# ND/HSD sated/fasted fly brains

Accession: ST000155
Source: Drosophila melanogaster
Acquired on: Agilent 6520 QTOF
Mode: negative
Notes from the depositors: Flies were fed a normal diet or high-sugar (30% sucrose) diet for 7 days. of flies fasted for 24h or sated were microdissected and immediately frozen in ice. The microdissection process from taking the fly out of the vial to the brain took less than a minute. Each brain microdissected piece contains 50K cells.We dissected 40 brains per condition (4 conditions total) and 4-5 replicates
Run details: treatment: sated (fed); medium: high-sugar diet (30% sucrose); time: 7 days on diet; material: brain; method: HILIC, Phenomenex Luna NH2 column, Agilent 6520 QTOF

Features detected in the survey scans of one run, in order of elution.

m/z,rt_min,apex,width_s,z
206.010,7.72,8.3e2,9,-
730.570,7.72,7.8e2,43,-
258.921,7.73,1.3e3,80,-
192.901,7.73,8.3e2,13,-
687.546,7.83,1.0e3,14,1
176.984,7.92,8.8e2,5,-
233.045,7.93,1.1e3,34,-
401.126,7.93,9.3e2,13,-
192.902,7.93,8.1e2,22,-
957.975,8.00,2.4e3,12,-
233.047,8.02,1.0e3,8,-
176.980,8.03,1.0e3,7,-
180.033,8.03,1.0e3,14,-
124.991,8.03,8.6e2,10,-
210.921,8.05,1.7e3,22,-
120.039,8.05,9.8e2,7,-
292.893,8.05,7.3e2,9,-
176.984,8.12,9.8e2,6,-
174.956,8.17,1.3e3,11,-
88.041,8.17,1.1e3,18,-
235.178,8.23,7.3e2,11,-
337.213,8.33,2.5e3,16,1
208.069,8.33,1.4e3,47,-
247.044,8.37,2.4e3,62,-
177.040,8.37,8.6e2,29,-
128.032,8.37,7.0e2,22,-
150.938,8.38,8.4e2,21,-
192.902,8.40,1.3e3,35,-
94.981,8.40,8.4e2,45,-
336.898,8.42,1.7e3,46,1
193.053,8.42,1.5e3,45,-
170.042,8.42,1.1e3,20,-
254.904,8.42,8.9e2,14,-
174.955,8.43,1.9e3,78,-
155.947,8.43,1.5e3,30,-
261.058,8.43,9.4e2,31,-
192.904,8.43,8.7e2,10,-
194.939,8.45,2.4e3,74,-
285.099,8.45,2.0e3,174,-
285.045,8.45,1.1e3,52,-
233.923,8.45,8.8e2,40,-
121.029,8.45,8.8e2,29,-
152.936,8.47,8.4e2,22,-
288.910,8.48,1.1e3,21,-
177.042,8.48,8.2e2,7,-
186.973,8.48,8.1e2,15,-
1031.981,8.48,8.0e2,32,-
1042.048,8.48,7.6e2,9,-
173.957,8.50,2.1e3,75,-
286.911,8.50,1.8e3,54,-
270.880,8.50,1.3e3,97,-
206.009,8.50,1.2e3,47,-
98.952,8.50,1.2e3,16,-
120.037,8.50,1.0e3,18,-
242.079,8.50,8.9e2,8,-
730.568,8.50,7.2e2,52,-
134.972,8.52,1.1e3,13,-
281.246,8.52,7.4e2,9,-
209.067,8.52,7.3e2,30,-
247.047,8.53,2.3e3,11,-
233.045,8.53,1.7e3,25,-
156.948,8.53,1.3e3,80,-
112.979,8.53,8.4e2,10,-
135.971,8.53,7.2e2,24,-
114.925,8.53,7.1e2,59,-
249.030,8.55,1.8e3,38,-
254.904,8.55,8.7e2,13,-
210.924,8.57,2.2e3,47,-
176.929,8.57,9.2e2,53,-
268.076,8.57,8.2e2,42,-
285.102,8.58,1.9e3,16,-
132.936,8.58,1.3e3,76,-
138.941,8.58,1.0e3,25,-
857.511,8.58,7.5e2,33,-
177.040,8.60,9.7e2,8,-
310.901,8.60,7.2e2,27,-
337.216,8.60,7.0e2,6,-
258.920,8.62,1.6e3,64,-
249.032,8.63,1.3e3,5,-
193.056,8.63,1.1e3,7,-
234.924,8.63,8.3e2,34,-
292.892,8.65,1.1e3,38,-
435.086,8.67,7.6e2,10,-
417.074,8.68,7.9e2,6,-
281.250,8.70,9.0e2,35,-
256.096,8.70,8.2e2,17,-
135.031,8.72,1.0e3,21,-
233.925,8.73,7.9e2,7,-
171.101,8.73,7.8e2,20,-
210.920,8.75,1.6e3,6,-
292.888,8.75,1.1e3,16,-
600.317,8.75,9.9e2,10,-
254.960,8.75,8.0e2,20,-
177.039,8.77,8.8e2,18,-
352.081,8.80,1.3e3,20,1
585.340,8.80,1.0e3,14,1
254.904,8.80,8.8e2,13,-
193.053,8.83,1.3e3,61,-
714.505,8.83,8.1e2,19,-
1000.924,8.88,1.7e3,34,-
210.913,8.90,1.5e3,7,-
61.989,8.90,1.4e3,20,-
1042.040,8.90,7.2e2,10,-
209.070,8.92,8.3e2,13,-
313.928,8.92,8.3e2,11,-
283.262,8.93,2.0e3,7,-
129.092,8.97,2.4e3,15,1
292.071,8.97,7.7e2,19,-
317.119,8.98,8.7e2,19,-
838.554,8.98,8.2e2,9,-
197.020,8.98,8.0e2,38,-
836.538,9.00,1.6e3,10,1
256.093,9.02,9.4e2,13,-
984.002,9.02,8.3e2,28,-
254.955,9.02,8.3e2,14,-
834.524,9.02,8.1e2,12,1
800.560,9.03,9.2e2,4,-
254.901,9.05,8.9e2,11,-
173.956,9.07,1.6e3,10,-
337.121,9.07,9.1e2,10,-
256.236,9.07,7.5e2,48,-
770.533,9.08,2.3e3,10,1
208.935,9.08,1.5e3,8,-
199.169,9.08,1.0e3,74,-
286.912,9.08,8.8e2,5,-
192.901,9.08,8.4e2,20,-
292.889,9.08,7.9e2,11,-
826.492,9.10,2.1e3,11,1
210.918,9.10,1.5e3,11,-
571.287,9.12,2.4e3,16,1
774.551,9.12,1.3e3,5,-
848.496,9.12,7.2e2,10,-
800.545,9.13,1.0e3,10,-
846.481,9.13,9.2e2,15,1
701.513,9.13,8.1e2,11,1
699.496,9.17,1.8e3,15,1
798.526,9.17,7.6e2,8,-
392.761,9.18,9.0e2,9,2
285.043,9.18,7.9e2,13,-
775.534,9.20,8.0e2,8,-
844.482,9.22,1.0e3,10,-
697.480,9.23,2.1e3,14,-
149.987,9.23,1.1e3,29,-
774.529,9.25,1.5e3,13,-
773.524,9.25,1.2e3,16,-
826.481,9.25,9.1e2,5,-
391.751,9.25,8.3e2,12,-
235.180,9.27,1.5e3,23,-
281.249,9.28,1.5e3,25,-
772.518,9.32,2.3e3,13,-
695.464,9.32,2.3e3,12,1
840.445,9.35,1.2e3,18,-
279.230,9.37,8.1e2,22,-
256.233,9.37,7.9e2,15,-
770.501,9.38,1.6e3,14,1
842.460,9.38,9.2e2,27,-
415.225,9.38,7.6e2,14,-
693.449,9.42,2.5e3,13,1
768.482,9.42,9.9e2,9,1
413.211,9.43,7.9e2,12,-
838.433,9.45,1.2e3,14,1
816.425,9.47,2.7e3,14,1
691.434,9.47,1.5e3,12,1
181.070,9.48,8.2e2,9,-
202.049,9.48,7.9e2,30,-
669.450,9.48,7.6e2,12,-
115.076,9.50,1.4e3,26,-
796.448,9.50,1.2e3,19,-
794.442,9.52,9.7e2,15,1
776.449,9.53,1.6e3,12,1
247.041,9.57,2.7e3,14,-
193.056,9.57,7.8e2,6,-
325.020,9.58,8.4e2,28,-
728.548,9.62,8.1e2,9,-
325.016,9.63,7.8e2,16,-
247.043,9.65,2.3e3,101,-
728.450,9.65,2.0e3,12,-
795.931,9.65,7.4e2,15,-
740.521,9.67,7.6e2,16,-
210.924,9.68,1.7e3,30,-
341.240,9.68,7.5e2,7,-
483.116,9.70,1.4e3,32,-
728.557,9.73,1.0e3,16,1
233.045,9.75,1.1e3,30,-
194.940,9.77,1.8e3,33,-
249.036,9.77,1.2e3,7,-
192.901,9.77,9.8e2,25,-
270.882,9.77,9.2e2,21,-
254.959,9.77,8.9e2,48,-
292.892,9.82,1.2e3,11,-
310.898,9.82,8.2e2,13,-
286.911,9.83,2.4e3,30,-
288.908,9.83,1.3e3,22,-
234.921,9.83,1.2e3,19,-
742.538,9.83,1.1e3,80,-
208.069,9.87,1.1e3,75,-
132.936,9.87,1.1e3,40,-
336.897,9.87,1.0e3,31,-
233.923,9.87,1.0e3,28,-
138.941,9.87,9.3e2,33,-
124.109,9.88,7.9e2,4,-
261.060,9.88,7.9e2,14,-
288.912,9.95,1.1e3,14,-
270.881,9.95,1.1e3,6,-
728.557,9.95,9.1e2,62,1
281.247,9.95,7.1e2,23,-
357.079,9.97,1.2e3,15,-
292.889,9.97,1.0e3,12,-
539.138,9.98,1.2e3,30,-
319.954,9.98,9.2e2,10,-
316.117,10.00,9.9e2,13,-
628.174,10.02,1.5e3,22,1
433.973,10.02,1.3e3,17,-
880.021,10.03,2.1e3,50,-
691.978,10.03,1.1e3,4,-
322.038,10.03,7.3e2,21,-
241.977,10.05,1.7e3,11,-
375.949,10.07,2.0e3,24,-
328.965,10.07,8.2e2,14,-
163.999,10.08,2.3e3,25,-
418.000,10.08,2.2e3,19,-
181.966,10.08,1.5e3,22,-
79.958,10.08,1.1e3,18,-
288.907,10.08,8.1e2,8,-
182.008,10.08,7.9e2,14,-
558.986,10.08,7.9e2,14,-
156.949,10.08,7.4e2,7,-
297.972,10.10,1.9e3,18,-
543.014,10.10,1.2e3,12,-
310.993,10.10,8.7e2,19,-
206.007,10.10,7.7e2,7,-
199.168,10.10,7.3e2,16,-
177.039,10.10,7.0e2,58,-
499.048,10.12,1.6e3,13,-
310.997,10.12,9.4e2,17,-
135.045,10.12,9.4e2,18,-
376.965,10.13,8.2e2,17,-
521.033,10.15,1.6e3,13,-
241.975,10.15,1.6e3,11,-
272.006,10.17,1.4e3,9,-
288.974,10.17,9.4e2,20,-
783.507,10.23,8.8e2,7,-
319.956,10.27,8.2e2,8,-
254.961,10.28,9.4e2,19,-
171.137,10.30,1.0e3,8,-
155.949,10.30,7.8e2,8,-
890.970,10.33,1.6e3,24,2
877.455,10.33,1.4e3,23,-
783.498,10.33,9.3e2,27,-
890.463,10.33,7.4e2,23,-
876.954,10.40,2.0e3,21,1
192.900,10.40,7.5e2,6,-
875.943,10.45,1.1e3,18,2
233.045,10.47,9.2e2,37,-
112.984,10.48,7.5e2,22,-
1030.014,10.50,1.1e3,38,-
261.056,10.50,8.1e2,41,-
118.050,10.52,1.7e3,20,-
131.082,10.52,1.3e3,18,-
258.920,10.52,1.1e3,19,-
121.029,10.52,1.1e3,23,-
254.959,10.52,9.4e2,9,-
174.084,10.53,9.6e2,18,-
292.058,10.55,2.1e3,23,-
1041.049,10.55,1.7e3,8,-
174.088,10.55,1.1e3,6,-
285.098,10.57,1.2e3,45,-
968.001,10.57,1.2e3,29,-
983.990,10.58,8.4e2,11,-
742.534,10.58,7.5e2,6,1
156.951,10.60,1.0e3,16,-
351.074,10.60,7.0e2,8,-
227.064,10.62,1.8e3,21,-
177.038,10.62,9.9e2,21,-
134.970,10.62,9.7e2,12,-
234.923,10.62,8.7e2,20,-
288.981,10.62,7.6e2,14,-
329.086,10.63,1.8e3,19,-
249.031,10.63,1.3e3,22,-
335.094,10.63,1.1e3,14,-
208.072,10.63,9.3e2,27,-
128.038,10.65,2.5e3,14,-
171.138,10.65,1.3e3,54,-
156.948,10.65,1.3e3,21,-
357.130,10.65,9.3e2,16,-
308.032,10.65,7.1e2,20,-
319.026,10.67,2.3e3,19,-
138.940,10.68,9.8e2,22,-
351.069,10.68,7.5e2,11,-
205.016,10.70,8.4e2,10,-
325.017,10.72,9.6e2,30,-
263.034,10.73,1.7e3,10,-
155.946,10.73,1.1e3,60,-
223.009,10.73,8.7e2,19,-
341.012,10.73,8.2e2,28,-
120.037,10.75,8.5e2,20,-
292.893,10.78,8.9e2,9,-
786.531,10.80,8.6e2,16,-
279.006,10.80,8.3e2,25,-
993.016,10.82,7.2e2,18,2
223.013,10.82,7.1e2,18,-
192.903,10.83,7.7e2,32,-
992.508,10.87,8.4e2,24,1
205.018,10.87,7.5e2,10,-
325.021,10.88,1.0e3,15,-
234.921,10.88,9.5e2,18,-
258.921,10.88,7.8e2,21,-
233.923,10.93,1.0e3,22,-
310.900,10.93,7.6e2,11,-
325.016,10.93,7.5e2,11,-
210.923,10.95,1.5e3,21,-
249.034,10.95,1.3e3,13,-
132.937,10.95,1.2e3,46,-
192.900,10.95,8.1e2,15,-
1030.019,10.95,7.4e2,10,-
978.491,10.98,1.1e3,15,2
665.213,11.00,1.2e3,37,1
183.015,11.00,8.1e2,9,-
115.074,11.02,7.5e2,10,-
177.036,11.03,7.3e2,8,-
742.537,11.03,7.2e2,13,-
194.939,11.08,2.7e3,23,1
233.046,11.08,9.7e2,16,-
208.070,11.08,7.5e2,19,-
98.952,11.10,1.3e3,25,-
138.942,11.12,1.9e3,20,-
126.017,11.12,9.7e2,13,-
254.903,11.12,8.6e2,14,-
273.009,11.13,7.8e2,25,-
216.922,11.13,7.8e2,6,-
204.914,11.15,1.6e3,12,-
134.972,11.17,1.1e3,25,-
244.908,11.17,7.5e2,12,-
122.967,11.18,2.3e3,15,-
228.930,11.18,2.0e3,10,-
176.928,11.18,1.2e3,30,-
230.923,11.18,1.2e3,8,-
350.868,11.18,1.1e3,8,-
378.967,11.18,7.8e2,5,-
254.959,11.20,2.1e3,20,-
334.896,11.20,2.0e3,9,-
227.064,11.20,8.3e2,19,-
400.867,11.21,1.6e3,10,-
310.932,11.21,1.5e3,9,-
94.980,11.21,1.3e3,19,-
434.861,11.21,1.1e3,11,-
199.171,11.21,8.2e2,29,-
249.041,11.21,8.1e2,5,-
506.831,11.21,7.6e2,4,-
270.940,11.23,2.3e3,15,-
276.942,11.23,1.3e3,15,-
302.948,11.23,7.8e2,10,-
408.826,11.23,7.7e2,9,-
612.790,11.23,7.0e2,9,-
246.898,11.25,2.7e3,13,-
352.861,11.25,2.5e3,12,-
258.984,11.25,1.5e3,13,-
354.858,11.25,1.3e3,10,-
248.894,11.25,9.9e2,13,-
186.037,11.25,9.0e2,17,-
691.974,11.25,8.0e2,37,-
498.817,11.25,7.7e2,9,-
358.943,11.27,1.0e3,12,-
392.934,11.27,1.0e3,10,-
99.006,11.27,9.3e2,13,-
516.787,11.27,8.9e2,6,-
434.946,11.28,1.6e3,10,-
410.899,11.28,1.5e3,6,-
410.823,11.28,1.4e3,9,-
344.850,11.28,1.3e3,6,-
352.942,11.30,2.5e3,11,-
468.782,11.30,1.3e3,7,-
306.853,11.30,1.3e3,8,-
238.959,11.30,9.8e2,11,-
368.896,11.30,8.8e2,8,-
412.815,11.30,8.7e2,6,-
486.813,11.30,8.1e2,7,-
262.933,11.31,2.3e3,9,-
344.938,11.31,1.7e3,9,-
346.848,11.31,8.7e2,9,-
328.900,11.33,1.6e3,10,-
322.966,11.33,1.3e3,5,-
183.005,11.33,1.0e3,12,-
426.850,11.33,8.8e2,4,-
161.994,11.33,7.7e2,13,-
322.887,11.33,7.1e2,8,-
450.977,11.35,2.3e3,6,-
304.855,11.35,2.1e3,8,-
198.892,11.35,1.7e3,6,-
532.978,11.35,1.7e3,6,-
362.816,11.35,1.6e3,7,-
388.938,11.35,1.5e3,6,-
338.932,11.35,1.4e3,6,-
200.890,11.35,1.3e3,7,-
422.772,11.35,1.3e3,7,-
420.775,11.35,1.3e3,5,-
364.810,11.35,1.1e3,4,-
510.768,11.35,8.5e2,5,-
420.852,11.35,8.5e2,5,-
691.976,11.35,7.8e2,9,-
